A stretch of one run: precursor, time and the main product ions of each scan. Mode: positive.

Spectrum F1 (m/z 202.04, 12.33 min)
- very strong (> 50 %): 175.0346; 108.0462
- strong (15–50 %): 157.0524; 133.0514; 115.0409; 55.0558
- medium (4–15 %): 184.2082; 161.0536; 137.9662; 129.0200; 105.0715; 95.0872; 81.0717; 80.0511; 75.0280; 72.0463; 69.0715; 68.9987; 67.0558; 57.0713; 53.0843; 53.0298

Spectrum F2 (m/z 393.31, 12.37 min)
- very strong (> 50 %): 376.2623
- strong (15–50 %): 209.1325; 149.0258; 57.0714
- medium (4–15 %): 377.2673; 302.1913; 292.2054; 125.0725; 81.0612; 69.0714
- weak (≤ 4 %): 213.0957; 155.0128; 75.0278; 72.8792; 55.0555

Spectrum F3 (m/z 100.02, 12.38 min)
- very strong (> 50 %): 83.0872; 55.0558
- strong (15–50 %): 81.0714; 59.0619; 59.0507
- medium (4–15 %): 93.0590; 89.9798; 83.0507; 79.0556; 71.0506; 69.0350; 60.0458; 58.0666; 58.0303; 53.0401
- weak (≤ 4 %): 56.0509

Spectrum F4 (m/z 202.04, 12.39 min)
- very strong (> 50 %): 175.0343; 108.0461
- strong (15–50 %): 184.2091; 157.0511; 133.0516; 115.0408; 80.0512; 68.9986; 67.0558
- medium (4–15 %): 108.8845; 105.0198; 95.0872; 93.9701; 91.0552; 89.9765; 81.0716; 72.0462; 69.0714; 55.0557

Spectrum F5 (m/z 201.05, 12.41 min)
- very strong (> 50 %): 108.0466; 88.0775
- strong (15–50 %): 175.0349; 113.8727; 102.0933; 98.9863; 89.9743; 77.9711; 74.0617; 72.8800; 69.0716; 67.0558; 57.0715
- medium (4–15 %): 55.0110

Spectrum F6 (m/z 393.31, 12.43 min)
- very strong (> 50 %): 376.2629
- strong (15–50 %): 57.0714
- medium (4–15 %): 321.0455; 155.0129; 150.0289; 113.8739; 89.9743

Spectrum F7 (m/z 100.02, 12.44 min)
- very strong (> 50 %): 83.0872; 55.0558
- strong (15–50 %): 81.0715; 69.0353; 59.0620; 59.0507
- medium (4–15 %): 93.0588; 83.0509; 81.0590; 79.0556; 71.0507; 58.0666; 58.0302; 56.0509; 53.0395

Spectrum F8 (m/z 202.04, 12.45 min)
- very strong (> 50 %): 184.2080; 175.0351; 157.0517; 108.0463
- strong (15–50 %): 192.8545; 189.9583; 133.0511; 129.0201; 115.0405; 113.8777; 109.0493; 89.9759; 81.0713; 72.8830; 69.0714; 55.0557
- medium (4–15 %): 77.0169; 67.0560

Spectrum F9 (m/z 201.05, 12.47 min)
- very strong (> 50 %): 108.0462; 88.0773
- strong (15–50 %): 102.0932; 69.0714; 67.0558; 57.0714
- medium (4–15 %): 164.9391; 136.0495; 116.1088; 86.0217; 71.0871; 70.9583; 55.0556; 53.9335

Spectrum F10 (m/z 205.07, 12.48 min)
- very strong (> 50 %): 149.0252
- strong (15–50 %): 121.0303; 57.0715
- medium (4–15 %): 150.0282; 65.0401
- weak (≤ 4 %): 169.9484

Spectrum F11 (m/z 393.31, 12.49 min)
- very strong (> 50 %): 376.2624
- strong (15–50 %): 57.0713
- medium (4–15 %): 387.0890; 377.2686; 319.8325; 292.2025; 277.9239; 211.8784; 181.9917; 149.0249; 140.0241; 113.8757; 81.0715; 81.0353; 72.8802; 69.0714; 54.9395; 54.0556; 54.0407

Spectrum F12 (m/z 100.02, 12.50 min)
- very strong (> 50 %): 83.0873; 59.0618; 55.0559
- strong (15–50 %): 59.0506
- medium (4–15 %): 89.9755; 81.0713; 72.8824

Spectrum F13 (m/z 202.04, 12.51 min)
- very strong (> 50 %): 175.0350; 108.0460
- strong (15–50 %): 184.2085; 157.0516; 133.0517; 115.0411; 113.8739
- medium (4–15 %): 161.1643; 125.0979; 119.0872; 105.0204; 97.1028; 89.9760; 80.0512; 69.0713; 68.9985; 67.0557; 57.0715; 55.0557

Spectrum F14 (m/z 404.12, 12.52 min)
- very strong (> 50 %): 372.1026; 149.0468
- strong (15–50 %): 361.2448; 360.2418; 344.1063; 329.0826; 172.0413; 151.0266; 150.0478
- medium (4–15 %): 328.0720; 200.2480; 167.0569; 152.0273; 151.0434; 149.8470; 145.1038; 119.0869; 95.0878; 89.9754; 81.0714; 72.8809; 67.0558

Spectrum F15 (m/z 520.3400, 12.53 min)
- very strong (> 50 %): 184.0756
- strong (15–50 %): 125.0017; 104.1087; 86.0982
- medium (4–15 %): 60.0824
- weak (≤ 4 %): 98.9859; 71.0744

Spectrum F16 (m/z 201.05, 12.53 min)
- very strong (> 50 %): 108.0466; 102.0934; 88.0773; 57.0714
- strong (15–50 %): 80.9877

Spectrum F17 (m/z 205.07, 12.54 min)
- very strong (> 50 %): 149.0253
- strong (15–50 %): 57.0715
- medium (4–15 %): 121.0304; 65.0401
- weak (≤ 4 %): 150.0285; 93.0346; 85.0300

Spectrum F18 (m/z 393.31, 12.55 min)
- very strong (> 50 %): 376.2618
- strong (15–50 %): 377.2650; 69.0715; 57.0715
- medium (4–15 %): 312.2596; 302.1891; 268.1884; 209.1313; 180.9233; 155.0130; 149.0255; 113.8761; 98.9860; 94.0669; 81.0847; 75.0278

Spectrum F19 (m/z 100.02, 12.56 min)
- very strong (> 50 %): 83.0871; 55.0558
- strong (15–50 %): 81.0715; 69.0351; 59.0620; 59.0506
- medium (4–15 %): 83.0510; 82.0671; 80.8797; 79.8711; 79.0560; 67.8959; 58.0667; 53.0400

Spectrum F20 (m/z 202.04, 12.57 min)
- very strong (> 50 %): 175.0353; 108.0463
- strong (15–50 %): 158.1940; 157.0512; 133.0512; 129.0208; 98.9861; 87.9849; 83.0871; 81.0710; 80.9809; 72.8821; 69.0714; 68.9988; 67.0557; 57.0713; 55.0557; 51.9310

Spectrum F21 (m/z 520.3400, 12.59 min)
- very strong (> 50 %): 184.0756
- strong (15–50 %): 125.0017; 104.1087; 86.0983; 60.0823

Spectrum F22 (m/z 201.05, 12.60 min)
- very strong (> 50 %): 108.0463; 88.0776
- strong (15–50 %): 194.7683; 167.8789; 137.9667; 113.8752; 102.0931; 83.0876; 81.0716; 80.0509; 72.8786; 69.0714; 67.0558; 57.0714
- medium (4–15 %): 55.0556

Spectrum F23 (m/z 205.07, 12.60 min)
- very strong (> 50 %): 149.0252
- strong (15–50 %): 121.0304; 57.0714
- medium (4–15 %): 161.8945; 89.9751
- weak (≤ 4 %): 65.0404

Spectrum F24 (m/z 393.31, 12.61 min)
- very strong (> 50 %): 376.2619
- strong (15–50 %): 155.0123; 149.0258; 57.0715
- medium (4–15 %): 386.1170; 377.2657; 302.1916; 292.2068; 268.1850; 209.1319; 150.0293; 89.9768; 83.0870; 81.0716; 71.0872; 69.0715
- weak (≤ 4 %): 349.0414; 207.7863; 175.0359; 109.1029; 75.0277; 72.8800

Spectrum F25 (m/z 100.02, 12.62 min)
- very strong (> 50 %): 83.0872; 59.0620; 55.0558
- strong (15–50 %): 83.0508; 81.0716; 59.0506
- medium (4–15 %): 93.0592; 82.0748; 79.0561; 73.0665; 72.0460; 71.0508; 69.0350; 61.0723; 60.0459; 58.0667; 53.0400

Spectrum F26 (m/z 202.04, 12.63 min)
- very strong (> 50 %): 175.0350; 108.0460
- strong (15–50 %): 184.2085; 157.0514; 147.0826; 143.0601; 133.0515; 129.0201; 106.0212; 98.9860; 94.9629; 83.0873; 69.0714; 67.0558; 57.0475; 55.0558

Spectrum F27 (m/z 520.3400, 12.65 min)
- very strong (> 50 %): 184.0755; 104.1088; 86.0981
- strong (15–50 %): 125.0016
- medium (4–15 %): 60.0823
- weak (≤ 4 %): 465.3260; 81.0716; 75.0276; 73.0483

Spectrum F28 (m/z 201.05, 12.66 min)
- very strong (> 50 %): 108.0461; 88.0776; 57.0713
- strong (15–50 %): 175.0346; 109.1032; 102.0933; 95.0875; 81.0717; 80.0510; 74.0983; 69.0716; 67.0558
- medium (4–15 %): 114.9503; 113.8737; 108.0702; 99.0963; 89.9803; 89.9754; 74.0619; 72.8806; 57.9362; 55.0557

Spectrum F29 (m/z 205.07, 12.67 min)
- very strong (> 50 %): 149.0252
- strong (15–50 %): 57.0716
- medium (4–15 %): 121.0302
- weak (≤ 4 %): 113.8764; 65.0402

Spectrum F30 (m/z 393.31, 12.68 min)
- very strong (> 50 %): 376.2629
- strong (15–50 %): 149.0251; 69.0716; 57.0715
- medium (4–15 %): 377.2643; 302.1911; 268.1875; 231.9445; 229.8679; 209.1320; 150.0288; 131.1316; 102.0393; 98.9862; 97.0667; 95.0875; 93.0719; 75.0282; 72.8804; 69.1008; 55.0557
- weak (≤ 4 %): 57.9452

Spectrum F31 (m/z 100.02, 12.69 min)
- very strong (> 50 %): 83.0872; 55.0558
- strong (15–50 %): 81.0717; 59.0619; 59.0507; 58.0667
- medium (4–15 %): 93.0593; 83.0512; 79.0558; 72.8824; 72.0461; 69.0350; 58.0304

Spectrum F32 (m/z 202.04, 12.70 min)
- very strong (> 50 %): 175.0351; 108.0463
- strong (15–50 %): 184.2087; 167.8991; 166.0981; 157.0516; 133.0517; 115.0408; 95.0870; 87.0091; 83.0870; 69.0715; 67.0559; 55.0556
- medium (4–15 %): 108.0394; 103.8583

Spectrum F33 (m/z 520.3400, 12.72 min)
- very strong (> 50 %): 184.0755; 86.0982
- strong (15–50 %): 125.0015; 104.1088
- medium (4–15 %): 463.3092; 455.4919; 89.9752; 75.0275; 73.0482; 60.0823
- weak (≤ 4 %): 299.7128; 237.7664; 232.2224; 155.0362

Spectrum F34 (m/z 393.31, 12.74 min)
- very strong (> 50 %): 376.2619
- strong (15–50 %): 268.1856; 149.0255; 69.0716; 57.0715
- medium (4–15 %): 377.2664; 302.1895; 269.1916; 209.1330; 155.0123; 150.0285; 113.8742; 98.9863; 93.0718; 89.9753; 83.0871; 81.0718; 72.8807
- weak (≤ 4 %): 79.9566

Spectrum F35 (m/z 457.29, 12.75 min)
- very strong (> 50 %): 200.0942
- strong (15–50 %): 182.0836; 156.1041; 95.0873; 83.0510; 81.0716; 67.0557; 55.0556
- medium (4–15 %): 286.1844; 201.0977; 146.0620; 140.0361; 131.0871; 120.0461; 117.0715; 109.1028; 105.0717; 95.0505; 93.0716; 91.0560; 86.0979; 79.0558

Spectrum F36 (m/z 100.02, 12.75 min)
- very strong (> 50 %): 83.0873; 55.0558
- strong (15–50 %): 83.0509; 81.0715; 59.0620; 59.0505
- medium (4–15 %): 81.0588; 71.0505; 69.0351; 60.0459; 58.0667; 58.0302; 53.0401
- weak (≤ 4 %): 58.0742; 58.0129

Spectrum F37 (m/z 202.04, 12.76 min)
- very strong (> 50 %): 184.2079; 175.0346; 108.0461
- strong (15–50 %): 157.0513; 133.0516; 115.0413; 109.0494; 81.0714; 80.0510; 69.0714; 68.9986; 67.0556; 55.0556
- medium (4–15 %): 114.0756; 72.8810

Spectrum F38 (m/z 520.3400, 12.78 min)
- very strong (> 50 %): 184.0755
- strong (15–50 %): 125.0017; 104.1087; 86.0981
- medium (4–15 %): 394.8153; 149.0468; 75.0275; 73.0484; 60.0824
- weak (≤ 4 %): 443.3911; 325.2253; 217.2701; 103.9386; 89.9765; 81.8744

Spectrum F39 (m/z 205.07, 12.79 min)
- very strong (> 50 %): 149.0252
- strong (15–50 %): 121.0300; 57.0713
- medium (4–15 %): 89.9777

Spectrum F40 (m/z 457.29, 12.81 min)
- very strong (> 50 %): 200.0944
- strong (15–50 %): 182.0835; 95.0872; 83.0508; 81.0715; 67.0557
- medium (4–15 %): 308.1681; 201.0973; 156.1041; 140.0363; 131.0873; 129.0724; 123.0461; 120.0467; 119.0874; 105.0718; 95.0506; 93.0716; 91.0559; 86.0981; 79.0559; 55.0557

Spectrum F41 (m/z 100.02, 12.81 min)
- very strong (> 50 %): 83.0872; 59.0621; 55.0558
- strong (15–50 %): 81.0715; 69.0351; 59.0508; 58.0666
- medium (4–15 %): 93.0591; 89.9780; 89.9285; 83.0505; 79.0560; 75.0739; 73.0665; 72.8806; 71.0508; 60.0460; 58.0302; 57.0350

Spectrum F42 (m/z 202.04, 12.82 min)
- very strong (> 50 %): 175.0348; 108.0463
- strong (15–50 %): 197.9118; 184.2092; 157.0516; 133.0518; 121.1033; 115.0409; 113.8753; 98.9857; 93.8698; 89.9754; 81.0717; 80.9663; 72.8801
- medium (4–15 %): 70.9292; 65.0562; 55.0559

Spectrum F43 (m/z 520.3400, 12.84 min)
- very strong (> 50 %): 184.0755
- strong (15–50 %): 125.0018; 86.0981
- medium (4–15 %): 481.9016; 455.5139; 405.0806; 325.2980; 168.8785; 149.0466; 128.0968; 128.0860; 104.1087; 100.8953; 95.9932; 89.9784; 73.0487
- weak (≤ 4 %): 77.0861; 70.0780

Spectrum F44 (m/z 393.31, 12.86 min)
- very strong (> 50 %): 376.2625
- strong (15–50 %): 149.0254; 69.0715; 57.0714
- medium (4–15 %): 347.2975; 316.3590; 268.1861; 131.9936; 117.9930; 89.9756; 72.8821

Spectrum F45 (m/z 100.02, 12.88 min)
- very strong (> 50 %): 83.0872; 59.0618; 55.0558
- strong (15–50 %): 81.0716; 59.0506; 58.0665
- medium (4–15 %): 80.9008; 59.0685; 58.0302

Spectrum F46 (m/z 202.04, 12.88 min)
- very strong (> 50 %): 184.2091; 175.0350; 108.0462; 69.0715
- strong (15–50 %): 157.0518; 145.1031; 133.0517; 129.0195; 122.1135; 115.0411; 109.1032; 97.1029; 83.0872; 81.0714; 68.9988; 55.0558
- medium (4–15 %): 145.0708; 125.9945; 98.9862; 95.0873; 80.0511; 67.0557

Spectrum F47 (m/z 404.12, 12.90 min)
- very strong (> 50 %): 149.0467
- strong (15–50 %): 372.1006; 361.2434; 360.2421; 344.1071; 329.0836; 151.0263; 150.0473
- medium (4–15 %): 280.2648; 253.1793; 200.0364; 172.0411; 168.0582; 167.0578; 159.9512; 156.0470; 153.0231; 152.0266; 151.0437; 89.9764; 80.9199

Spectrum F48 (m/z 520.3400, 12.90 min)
- very strong (> 50 %): 184.0755
- strong (15–50 %): 125.0016; 104.1087; 86.0981
- medium (4–15 %): 455.5089; 254.8139; 225.2289; 185.0790; 113.8766; 75.0281; 73.0486; 60.0823
- weak (≤ 4 %): 80.8697

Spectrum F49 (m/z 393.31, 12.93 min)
- very strong (> 50 %): 376.2629
- strong (15–50 %): 268.1864; 149.0254; 69.0714; 57.0714
- medium (4–15 %): 387.2493; 306.9377; 302.1914; 293.1906; 292.2052; 286.0840; 275.1791; 232.2187; 220.7592; 209.1326; 150.0282; 113.8790; 95.0869; 89.9773; 83.0871; 81.0715; 67.0558

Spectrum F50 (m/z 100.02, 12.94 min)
- very strong (> 50 %): 83.0873; 59.0620; 55.0558
- strong (15–50 %): 81.0715; 69.0351; 59.0505
- medium (4–15 %): 89.9777; 83.0507; 71.0509; 58.0667; 58.0302

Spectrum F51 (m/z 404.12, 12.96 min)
- very strong (> 50 %): 372.1017; 149.0468
- strong (15–50 %): 362.2418; 361.2428; 360.2412; 329.0840; 151.0430; 151.0262; 150.0465
- medium (4–15 %): 344.1087; 167.0573; 156.0468; 153.0234; 152.0264
- weak (≤ 4 %): 373.1033; 183.0573; 172.0409; 169.0370; 113.8763; 75.0279; 72.8808

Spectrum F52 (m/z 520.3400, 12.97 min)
- very strong (> 50 %): 184.0754
- strong (15–50 %): 125.0015; 104.1089; 86.0983
- medium (4–15 %): 476.9218; 455.5107; 382.1864; 332.7761; 281.0555; 271.8046; 184.1014; 138.1716; 113.8768; 75.0277; 73.0485; 72.8809; 67.0558; 60.0824

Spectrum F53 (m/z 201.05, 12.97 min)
- very strong (> 50 %): 88.0773; 57.0714
- strong (15–50 %): 181.7917; 175.0352; 113.8794; 113.8709; 109.1029; 108.0462; 102.9929; 102.0932; 98.9861; 95.0872; 89.9775; 83.0872; 81.0716; 80.9246; 74.0617; 69.0715; 67.0559; 55.0557; 54.9823; 52.9327

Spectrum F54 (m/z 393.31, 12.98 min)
- very strong (> 50 %): 376.2619
- strong (15–50 %): 150.0289; 149.0255; 69.0715; 57.0714
- medium (4–15 %): 302.1913; 289.0515; 268.1852; 209.1324; 189.0871; 155.0121; 109.1035; 95.0874; 81.0716; 67.0557; 59.9146; 55.0557

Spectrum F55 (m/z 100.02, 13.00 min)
- very strong (> 50 %): 83.0873; 59.0620; 55.0559
- strong (15–50 %): 81.0714; 69.0351; 59.0506
- medium (4–15 %): 83.0507; 79.0560; 72.8824; 71.0508; 68.0820; 58.0666

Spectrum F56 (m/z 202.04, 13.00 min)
- very strong (> 50 %): 184.2084; 175.0351; 133.0517; 115.0409; 108.0462; 69.0714; 55.0557

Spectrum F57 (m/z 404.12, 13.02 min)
- very strong (> 50 %): 151.0265; 149.0468
- strong (15–50 %): 372.1007; 361.2449; 360.2423
- medium (4–15 %): 380.2323; 362.2437; 344.1083; 222.9987; 172.0421; 167.0575; 153.0234; 152.0262; 150.0478; 100.0677; 80.9317; 73.0485

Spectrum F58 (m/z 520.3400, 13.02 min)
- very strong (> 50 %): 184.0757
- strong (15–50 %): 125.0017; 104.1082; 86.0982
- medium (4–15 %): 371.8299; 338.9657; 299.0648; 123.0824; 117.0215; 113.8778; 81.0715; 75.0275; 73.0485; 72.8808; 67.0557; 60.0822; 59.9430; 59.0507

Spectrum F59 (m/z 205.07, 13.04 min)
- very strong (> 50 %): 149.0254
- strong (15–50 %): 57.0714
- medium (4–15 %): 121.0302; 89.9772
- weak (≤ 4 %): 123.0823; 91.0557; 80.9099; 72.8818

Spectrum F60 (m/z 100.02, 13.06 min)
- very strong (> 50 %): 83.0873; 55.0558
- strong (15–50 %): 59.0620; 59.0508
- medium (4–15 %): 89.9764; 83.0510; 81.0715; 69.0350; 58.0666; 58.0301; 55.0193; 53.0402
- weak (≤ 4 %): 56.9447

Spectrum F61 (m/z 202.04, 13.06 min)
- very strong (> 50 %): 184.2079; 175.0351; 161.0986; 108.0465; 105.0716; 69.0716
- strong (15–50 %): 159.9478; 157.0524; 133.0511; 115.0408; 113.8748; 109.1029; 97.1032; 68.9987; 67.0558; 57.0714; 55.0558
- medium (4–15 %): 129.0195; 117.9358; 89.9765

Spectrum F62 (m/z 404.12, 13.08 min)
- very strong (> 50 %): 151.0263; 149.0469
- strong (15–50 %): 372.1017; 361.2436; 360.2412; 329.0811; 151.0434; 150.0467
- medium (4–15 %): 362.2430; 344.1071; 172.0413; 169.0372; 167.0580; 153.0236; 152.0267
- weak (≤ 4 %): 373.1043; 183.0576; 156.0471; 109.1033; 75.0278

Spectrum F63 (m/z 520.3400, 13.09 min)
- very strong (> 50 %): 184.0754; 86.0982
- strong (15–50 %): 125.0019; 104.1089
- medium (4–15 %): 316.3623; 213.0651; 196.1449; 89.9747; 75.0279; 73.0483; 60.0824; 60.0118

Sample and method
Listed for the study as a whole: Bacteria, Fungi
MS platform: Q Exactive Plus
Study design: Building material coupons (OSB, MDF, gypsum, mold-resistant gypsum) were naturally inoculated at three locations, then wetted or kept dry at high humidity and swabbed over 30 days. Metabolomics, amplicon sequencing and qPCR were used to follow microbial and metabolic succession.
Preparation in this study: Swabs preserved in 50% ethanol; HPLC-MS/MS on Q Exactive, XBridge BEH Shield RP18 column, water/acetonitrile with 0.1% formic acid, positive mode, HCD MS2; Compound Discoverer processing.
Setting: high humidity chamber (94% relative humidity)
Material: building material coupon swab
Title: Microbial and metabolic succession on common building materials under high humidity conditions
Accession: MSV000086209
